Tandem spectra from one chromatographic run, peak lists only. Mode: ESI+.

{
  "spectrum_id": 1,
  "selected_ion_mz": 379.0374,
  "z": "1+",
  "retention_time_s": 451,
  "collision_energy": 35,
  "x": [309.971, 310.995],
  "height": [28, 100]
}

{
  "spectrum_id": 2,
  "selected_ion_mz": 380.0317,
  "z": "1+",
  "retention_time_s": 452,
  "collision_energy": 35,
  "x": [311.910],
  "height": [100]
}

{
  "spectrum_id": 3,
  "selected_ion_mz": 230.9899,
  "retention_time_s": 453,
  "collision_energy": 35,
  "x": [97.045, 114.068, 115.157, 125.095, 131.019, 141.131, 142.970, 169.115, 173.189, 177.202, 183.893, 184.989, 186.942, 213.146, 214.147, 215.147, 221.783],
  "height": [15, 8, 3, 15, 5, 6, 24, 4, 3, 5, 6, 66, 25, 100, 7, 13, 9]
}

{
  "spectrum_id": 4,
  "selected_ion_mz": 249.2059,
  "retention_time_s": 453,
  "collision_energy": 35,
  "x": [101.105, 114.944, 117.111, 133.059, 158.804, 173.097, 175.045, 189.177, 191.084, 193.054, 231.112],
  "height": [5, 35, 11, 1, 1, 100, 7, 2, 1, 1, 9]
}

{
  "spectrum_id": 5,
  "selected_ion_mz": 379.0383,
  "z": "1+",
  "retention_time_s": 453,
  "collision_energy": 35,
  "x": [309.991, 310.965],
  "height": [31, 100]
}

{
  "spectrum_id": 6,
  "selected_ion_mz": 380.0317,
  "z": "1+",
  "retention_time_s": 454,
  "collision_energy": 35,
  "x": [311.940],
  "height": [100]
}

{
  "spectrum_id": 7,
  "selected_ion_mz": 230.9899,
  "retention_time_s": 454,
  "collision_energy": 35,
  "x": [115.009, 129.081, 138.832, 171.125, 185.049, 198.930, 203.115],
  "height": [38, 25, 85, 20, 100, 94, 26]
}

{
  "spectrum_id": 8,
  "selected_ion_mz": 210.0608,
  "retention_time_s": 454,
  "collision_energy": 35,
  "x": [174.971, 192.937],
  "height": [6, 100]
}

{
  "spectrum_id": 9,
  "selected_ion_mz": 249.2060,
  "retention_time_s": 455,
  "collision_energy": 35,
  "x": [101.065, 115.036, 117.049, 133.126, 173.033, 190.976, 193.214, 231.122],
  "height": [6, 37, 14, 1, 100, 2, 2, 8]
}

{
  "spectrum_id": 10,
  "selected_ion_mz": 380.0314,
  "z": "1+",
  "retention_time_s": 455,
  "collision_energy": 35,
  "x": [311.927],
  "height": [100]
}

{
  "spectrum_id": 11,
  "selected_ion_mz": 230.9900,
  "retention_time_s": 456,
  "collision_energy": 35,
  "x": [107.131, 116.868, 123.999, 141.024, 142.117, 143.076, 156.177, 161.150, 169.167, 169.979, 187.170, 199.196, 212.101, 213.232, 214.227],
  "height": [45, 28, 30, 18, 43, 47, 42, 17, 12, 24, 35, 25, 51, 100, 21]
}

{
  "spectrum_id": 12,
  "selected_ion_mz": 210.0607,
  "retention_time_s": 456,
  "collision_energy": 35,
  "x": [175.045, 192.951],
  "height": [6, 100]
}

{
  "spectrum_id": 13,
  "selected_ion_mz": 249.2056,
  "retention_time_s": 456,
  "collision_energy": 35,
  "x": [115.031, 117.064, 133.133, 173.073, 175.113, 193.213, 231.043],
  "height": [32, 12, 2, 100, 7, 1, 7]
}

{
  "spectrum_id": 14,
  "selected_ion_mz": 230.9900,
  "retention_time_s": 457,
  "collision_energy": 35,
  "x": [105.071, 171.081, 173.174, 183.192, 191.143, 203.973, 213.249],
  "height": [9, 13, 39, 6, 14, 15, 100]
}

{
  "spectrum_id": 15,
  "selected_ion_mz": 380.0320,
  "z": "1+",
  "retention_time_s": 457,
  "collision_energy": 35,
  "x": [311.980],
  "height": [100]
}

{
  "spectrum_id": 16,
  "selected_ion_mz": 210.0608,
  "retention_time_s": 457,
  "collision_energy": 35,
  "x": [175.054, 192.916],
  "height": [6, 100]
}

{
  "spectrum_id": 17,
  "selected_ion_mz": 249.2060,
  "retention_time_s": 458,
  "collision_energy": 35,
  "x": [101.080, 115.035, 117.102, 133.125, 173.154, 175.050, 189.205, 191.061, 193.112, 231.142],
  "height": [6, 34, 16, 2, 100, 9, 1, 2, 2, 9]
}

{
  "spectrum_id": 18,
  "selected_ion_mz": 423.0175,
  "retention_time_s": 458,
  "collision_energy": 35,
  "x": [246.952, 273.100, 299.050, 306.907, 312.852, 316.996, 327.125, 331.026, 334.976, 343.207, 358.903, 361.049, 363.050, 377.177, 379.059, 387.084, 390.998, 405.003],
  "height": [1, 2, 3, 3, 2, 13, 2, 5, 3, 1, 2, 8, 15, 3, 3, 2, 2, 100]
}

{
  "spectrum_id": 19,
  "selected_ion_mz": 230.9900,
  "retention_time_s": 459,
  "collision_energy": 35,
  "x": [128.974, 131.159, 141.162, 143.125, 171.177, 175.112, 185.223, 187.243, 201.130, 213.140, 215.018, 215.953],
  "height": [29, 39, 19, 13, 15, 36, 86, 9, 7, 100, 19, 11]
}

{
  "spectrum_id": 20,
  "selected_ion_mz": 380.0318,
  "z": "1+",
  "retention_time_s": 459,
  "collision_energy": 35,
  "x": [311.958],
  "height": [100]
}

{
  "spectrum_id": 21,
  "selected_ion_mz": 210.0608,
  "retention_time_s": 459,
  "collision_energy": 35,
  "x": [175.057, 192.922],
  "height": [6, 100]
}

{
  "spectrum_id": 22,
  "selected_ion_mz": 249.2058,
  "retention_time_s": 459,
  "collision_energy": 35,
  "x": [101.005, 117.060, 133.022, 173.112, 175.019, 177.142, 189.239, 203.012, 206.922, 231.142],
  "height": [5, 11, 3, 100, 6, 1, 3, 1, 1, 7]
}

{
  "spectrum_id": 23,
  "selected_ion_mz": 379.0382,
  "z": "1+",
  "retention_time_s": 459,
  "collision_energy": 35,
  "x": [310.055, 310.954],
  "height": [42, 100]
}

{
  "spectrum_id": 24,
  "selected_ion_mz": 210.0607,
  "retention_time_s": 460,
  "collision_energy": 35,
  "x": [175.043, 192.972],
  "height": [6, 100]
}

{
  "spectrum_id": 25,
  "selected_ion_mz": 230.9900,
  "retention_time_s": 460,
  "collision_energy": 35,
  "x": [81.077, 125.074, 127.134, 143.119, 147.019, 185.122, 187.163, 199.213, 211.921, 212.849, 214.059],
  "height": [20, 12, 18, 44, 17, 26, 49, 23, 8, 100, 19]
}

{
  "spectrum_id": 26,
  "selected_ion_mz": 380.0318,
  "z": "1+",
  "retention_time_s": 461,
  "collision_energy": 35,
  "x": [311.903],
  "height": [100]
}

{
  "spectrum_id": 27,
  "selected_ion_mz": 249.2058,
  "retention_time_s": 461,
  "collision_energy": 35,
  "x": [115.024, 117.034, 133.066, 159.067, 173.022, 174.977, 189.145, 191.066, 193.107, 203.118, 231.110],
  "height": [33, 12, 1, 1, 100, 7, 2, 1, 1, 1, 7]
}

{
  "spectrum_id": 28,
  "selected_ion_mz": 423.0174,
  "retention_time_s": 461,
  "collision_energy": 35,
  "x": [183.103, 231.011, 255.185, 281.050, 289.043, 299.047, 301.095, 314.990, 317.036, 327.191, 342.773, 345.161, 358.874, 360.883, 362.964, 377.177, 386.929, 405.001],
  "height": [2, 3, 2, 2, 2, 2, 2, 2, 9, 4, 2, 2, 3, 10, 15, 2, 4, 100]
}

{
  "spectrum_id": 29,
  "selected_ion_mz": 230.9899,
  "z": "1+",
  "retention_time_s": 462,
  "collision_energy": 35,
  "x": [108.994, 142.117, 147.975, 157.086, 169.015, 175.127, 193.057, 213.144, 214.137],
  "height": [22, 72, 67, 76, 18, 85, 27, 100, 47]
}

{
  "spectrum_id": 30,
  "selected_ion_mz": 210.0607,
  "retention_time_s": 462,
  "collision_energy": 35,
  "x": [174.983, 192.944],
  "height": [6, 100]
}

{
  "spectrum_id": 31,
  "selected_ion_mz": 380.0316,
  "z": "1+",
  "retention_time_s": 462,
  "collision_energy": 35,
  "x": [311.985],
  "height": [100]
}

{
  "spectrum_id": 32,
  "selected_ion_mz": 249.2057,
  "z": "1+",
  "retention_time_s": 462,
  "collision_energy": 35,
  "x": [101.081, 115.017, 117.108, 135.145, 173.046, 175.042, 189.117, 193.077, 202.992, 230.969],
  "height": [7, 29, 11, 1, 100, 7, 1, 1, 1, 7]
}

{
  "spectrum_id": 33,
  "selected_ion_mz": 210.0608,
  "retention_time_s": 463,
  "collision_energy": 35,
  "x": [175.051, 192.936],
  "height": [6, 100]
}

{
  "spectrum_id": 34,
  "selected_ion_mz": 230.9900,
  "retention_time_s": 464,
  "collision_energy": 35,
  "x": [147.170, 156.962, 173.866, 175.212, 198.886, 203.256, 212.071, 213.214, 214.041],
  "height": [46, 59, 39, 63, 50, 10, 27, 100, 26]
}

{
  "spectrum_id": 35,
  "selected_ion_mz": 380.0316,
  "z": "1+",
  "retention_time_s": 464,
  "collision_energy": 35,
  "x": [311.923],
  "height": [100]
}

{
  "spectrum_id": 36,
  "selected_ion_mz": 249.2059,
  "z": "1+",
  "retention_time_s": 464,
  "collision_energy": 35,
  "x": [100.953, 114.992, 133.078, 135.140, 173.000, 174.943, 221.091, 231.122],
  "height": [6, 35, 2, 1, 100, 7, 1, 8]
}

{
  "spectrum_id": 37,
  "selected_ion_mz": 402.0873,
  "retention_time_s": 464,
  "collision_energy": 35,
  "x": [195.062, 240.043, 240.853, 316.933, 366.377, 373.738, 384.137, 385.066],
  "height": [27, 26, 39, 83, 100, 27, 56, 45]
}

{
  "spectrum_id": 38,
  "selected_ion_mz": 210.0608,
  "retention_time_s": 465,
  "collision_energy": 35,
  "x": [174.964, 192.919],
  "height": [5, 100]
}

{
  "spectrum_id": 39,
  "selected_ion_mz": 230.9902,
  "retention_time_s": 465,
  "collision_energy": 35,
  "x": [132.150, 142.115, 156.118, 187.201, 213.083],
  "height": [11, 7, 27, 56, 100]
}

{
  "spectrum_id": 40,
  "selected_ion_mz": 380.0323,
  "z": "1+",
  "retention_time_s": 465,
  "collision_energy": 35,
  "x": [311.915],
  "height": [100]
}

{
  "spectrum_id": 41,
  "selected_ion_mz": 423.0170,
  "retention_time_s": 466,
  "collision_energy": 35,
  "x": [169.028, 184.957, 230.986, 257.086, 288.875, 307.377, 314.915, 317.003, 326.953, 331.029, 342.928, 360.986, 362.934, 374.945, 377.016, 379.068, 386.943, 404.983],
  "height": [2, 3, 6, 1, 2, 1, 1, 6, 9, 5, 2, 8, 5, 2, 3, 2, 2, 100]
}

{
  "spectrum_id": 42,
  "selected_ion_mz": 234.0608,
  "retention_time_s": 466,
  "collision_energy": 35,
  "x": [93.098, 100.053, 116.085, 133.003, 148.946, 161.098, 164.131, 173.155, 178.182, 188.133, 190.027, 191.963, 201.800, 206.038, 212.117, 216.240, 217.276, 224.760],
  "height": [9, 6, 4, 9, 16, 29, 18, 15, 30, 50, 41, 5, 27, 100, 6, 90, 34, 23]
}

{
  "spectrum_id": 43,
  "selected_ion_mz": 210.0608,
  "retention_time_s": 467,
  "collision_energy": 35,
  "x": [174.956, 192.927],
  "height": [6, 100]
}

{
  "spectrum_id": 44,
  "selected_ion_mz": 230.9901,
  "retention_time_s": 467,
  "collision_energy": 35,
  "x": [131.043, 185.166, 199.132, 213.087, 214.233, 215.247],
  "height": [28, 70, 27, 100, 17, 33]
}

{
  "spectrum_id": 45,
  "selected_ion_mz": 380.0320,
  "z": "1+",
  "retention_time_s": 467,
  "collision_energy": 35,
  "x": [311.958],
  "height": [100]
}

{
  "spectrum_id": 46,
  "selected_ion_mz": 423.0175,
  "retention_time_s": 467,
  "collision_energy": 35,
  "x": [226.778, 231.068, 249.040, 299.068, 314.823, 316.982, 319.034, 327.047, 331.028, 333.025, 343.024, 358.954, 361.021, 362.947, 376.659, 387.229, 404.991, 408.254],
  "height": [2, 3, 2, 2, 2, 8, 4, 3, 3, 2, 2, 4, 7, 10, 2, 5, 100, 2]
}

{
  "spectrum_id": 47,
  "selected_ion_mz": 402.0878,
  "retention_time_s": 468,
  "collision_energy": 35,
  "x": [195.199, 209.969, 283.229, 288.260, 300.065, 348.136, 356.371, 369.823, 383.719],
  "height": [29, 47, 24, 43, 27, 66, 35, 100, 21]
}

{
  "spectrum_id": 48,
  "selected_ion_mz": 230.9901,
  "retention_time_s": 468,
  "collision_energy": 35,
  "x": [109.147, 117.070, 126.989, 132.101, 141.061, 168.988, 170.011, 186.929, 201.222, 203.238, 213.140],
  "height": [36, 28, 47, 21, 42, 11, 6, 63, 27, 38, 100]
}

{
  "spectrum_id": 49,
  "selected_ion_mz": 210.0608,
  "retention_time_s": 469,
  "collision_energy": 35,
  "x": [175.035, 192.912],
  "height": [5, 100]
}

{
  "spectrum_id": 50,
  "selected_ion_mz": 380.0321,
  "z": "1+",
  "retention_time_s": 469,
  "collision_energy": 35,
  "x": [311.954],
  "height": [100]
}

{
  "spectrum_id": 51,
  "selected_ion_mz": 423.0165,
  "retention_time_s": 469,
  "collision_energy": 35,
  "x": [231.118, 255.016, 273.087, 299.097, 307.208, 314.892, 317.071, 327.121, 330.949, 343.015, 345.071, 354.863, 361.108, 362.974, 377.292, 387.034, 402.823, 404.935],
  "height": [3, 3, 2, 2, 3, 2, 7, 7, 4, 2, 2, 3, 6, 6, 3, 2, 2, 100]
}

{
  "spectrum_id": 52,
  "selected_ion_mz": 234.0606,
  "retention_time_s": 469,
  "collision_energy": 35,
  "x": [83.903, 100.104, 119.008, 129.125, 131.938, 148.191, 149.130, 149.994, 152.058, 157.090, 159.158, 169.041, 188.124, 191.175, 205.156, 205.972, 206.904, 215.890],
  "height": [10, 20, 6, 14, 8, 15, 12, 4, 9, 10, 12, 7, 26, 6, 5, 6, 5, 100]
}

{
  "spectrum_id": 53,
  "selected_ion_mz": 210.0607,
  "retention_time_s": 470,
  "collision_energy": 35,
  "x": [174.942, 192.954],
  "height": [6, 100]
}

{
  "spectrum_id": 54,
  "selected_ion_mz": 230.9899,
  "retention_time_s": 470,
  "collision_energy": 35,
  "x": [104.987, 132.956, 145.156, 157.084, 158.951, 171.124, 177.152, 213.097],
  "height": [5, 5, 10, 6, 24, 18, 5, 100]
}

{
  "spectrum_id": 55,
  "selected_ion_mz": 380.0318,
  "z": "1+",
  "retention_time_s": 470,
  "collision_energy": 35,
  "x": [311.977],
  "height": [100]
}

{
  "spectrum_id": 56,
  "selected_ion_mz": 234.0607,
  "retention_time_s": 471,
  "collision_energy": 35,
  "x": [128.026, 134.133, 145.030, 146.090, 148.046, 149.105, 150.913, 163.179, 171.930, 178.072, 187.996, 190.031, 198.217, 206.142, 215.205, 216.176, 217.091, 218.880],
  "height": [6, 6, 5, 6, 6, 7, 8, 15, 9, 7, 22, 31, 6, 26, 10, 100, 38, 7]
}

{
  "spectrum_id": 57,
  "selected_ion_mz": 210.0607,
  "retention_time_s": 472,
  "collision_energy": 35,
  "x": [175.106, 192.943],
  "height": [5, 100]
}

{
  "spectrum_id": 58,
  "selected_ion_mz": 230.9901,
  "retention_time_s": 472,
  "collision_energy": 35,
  "x": [105.139, 114.936, 139.181, 147.187, 167.195, 184.871, 187.168, 213.066, 215.147],
  "height": [28, 16, 9, 31, 7, 11, 73, 100, 28]
}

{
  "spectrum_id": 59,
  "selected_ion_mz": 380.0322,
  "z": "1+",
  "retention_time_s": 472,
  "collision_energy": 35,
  "x": [311.962],
  "height": [100]
}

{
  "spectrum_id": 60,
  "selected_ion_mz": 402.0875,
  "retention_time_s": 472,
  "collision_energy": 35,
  "x": [223.218, 240.215, 241.294, 283.315, 298.143, 353.052, 368.234, 370.420, 372.175, 383.279],
  "height": [55, 72, 73, 17, 54, 22, 19, 57, 20, 100]
}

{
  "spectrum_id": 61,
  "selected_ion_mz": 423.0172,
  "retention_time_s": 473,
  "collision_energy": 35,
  "x": [230.970, 271.092, 281.097, 298.784, 317.003, 319.158, 326.997, 330.827, 335.199, 342.796, 359.010, 361.053, 362.994, 377.053, 379.024, 380.423, 386.875, 404.969],
  "height": [3, 2, 2, 2, 12, 4, 6, 3, 5, 2, 2, 7, 8, 4, 3, 2, 6, 100]
}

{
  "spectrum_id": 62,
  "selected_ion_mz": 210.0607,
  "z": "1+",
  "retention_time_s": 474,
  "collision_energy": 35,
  "x": [174.971, 192.964],
  "height": [6, 100]
}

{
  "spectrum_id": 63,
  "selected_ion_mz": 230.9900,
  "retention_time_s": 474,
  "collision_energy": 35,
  "x": [131.080, 142.071, 170.981, 183.236, 185.230, 198.980, 213.019, 214.198],
  "height": [47, 19, 70, 15, 45, 12, 100, 43]
}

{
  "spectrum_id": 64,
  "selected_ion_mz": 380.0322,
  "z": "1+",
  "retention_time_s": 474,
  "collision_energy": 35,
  "x": [311.956],
  "height": [100]
}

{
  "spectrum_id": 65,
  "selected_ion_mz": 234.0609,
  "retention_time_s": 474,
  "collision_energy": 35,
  "x": [95.083, 97.132, 120.926, 128.151, 135.142, 148.176, 159.048, 172.127, 172.898, 178.040, 189.142, 190.035, 192.222, 193.150, 201.860, 205.234, 206.059, 216.247],
  "height": [8, 4, 10, 9, 11, 7, 5, 8, 7, 12, 23, 16, 9, 5, 25, 13, 12, 100]
}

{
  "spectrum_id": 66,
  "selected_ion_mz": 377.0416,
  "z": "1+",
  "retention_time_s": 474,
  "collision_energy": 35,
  "x": [307.978, 308.983],
  "height": [34, 100]
}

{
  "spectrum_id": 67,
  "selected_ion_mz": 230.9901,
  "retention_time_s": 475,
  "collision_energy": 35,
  "x": [143.145, 149.188, 162.121, 167.098, 167.988, 173.159, 199.082, 202.811, 211.909, 213.060],
  "height": [20, 12, 24, 15, 8, 39, 36, 16, 8, 100]
}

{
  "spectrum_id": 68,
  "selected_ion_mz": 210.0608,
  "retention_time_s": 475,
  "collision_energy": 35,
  "x": [175.049, 192.875],
  "height": [6, 100]
}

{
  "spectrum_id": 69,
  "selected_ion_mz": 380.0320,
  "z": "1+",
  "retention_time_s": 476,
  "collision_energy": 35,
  "x": [311.958],
  "height": [100]
}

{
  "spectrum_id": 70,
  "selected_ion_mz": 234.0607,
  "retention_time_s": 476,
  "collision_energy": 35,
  "x": [69.879, 95.078, 121.159, 146.060, 149.063, 151.128, 152.095, 160.193, 172.089, 175.950, 188.111, 189.941, 191.162, 193.159, 198.079, 206.040, 216.242, 217.243],
  "height": [6, 5, 4, 4, 16, 4, 4, 8, 10, 6, 17, 22, 4, 8, 19, 29, 100, 30]
}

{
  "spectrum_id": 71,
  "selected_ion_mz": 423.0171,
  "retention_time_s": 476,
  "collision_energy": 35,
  "x": [231.005, 298.966, 315.226, 317.015, 319.008, 327.066, 331.081, 332.914, 334.987, 342.875, 358.847, 361.087, 363.005, 377.204, 379.208, 387.109, 388.243, 404.955],
  "height": [4, 4, 2, 6, 6, 5, 3, 5, 7, 4, 6, 8, 11, 6, 3, 4, 2, 100]
}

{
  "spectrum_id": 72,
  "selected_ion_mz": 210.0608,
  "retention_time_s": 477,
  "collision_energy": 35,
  "x": [175.010, 192.930],
  "height": [6, 100]
}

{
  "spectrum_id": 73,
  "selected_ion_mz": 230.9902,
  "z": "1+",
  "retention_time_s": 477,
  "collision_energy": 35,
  "x": [96.096, 127.012, 130.059, 161.043, 189.037, 195.103, 199.209, 203.202, 213.028],
  "height": [14, 4, 11, 11, 6, 28, 5, 6, 100]
}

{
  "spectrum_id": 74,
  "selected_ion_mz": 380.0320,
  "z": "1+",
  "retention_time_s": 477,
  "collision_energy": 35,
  "x": [311.971],
  "height": [100]
}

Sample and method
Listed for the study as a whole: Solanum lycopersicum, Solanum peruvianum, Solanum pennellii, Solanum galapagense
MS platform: LTQ-FT (Thermo Fisher Scientific)
This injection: cultivar: LA0372; organism: Solanum peruvianum; tissue: fruit
Title: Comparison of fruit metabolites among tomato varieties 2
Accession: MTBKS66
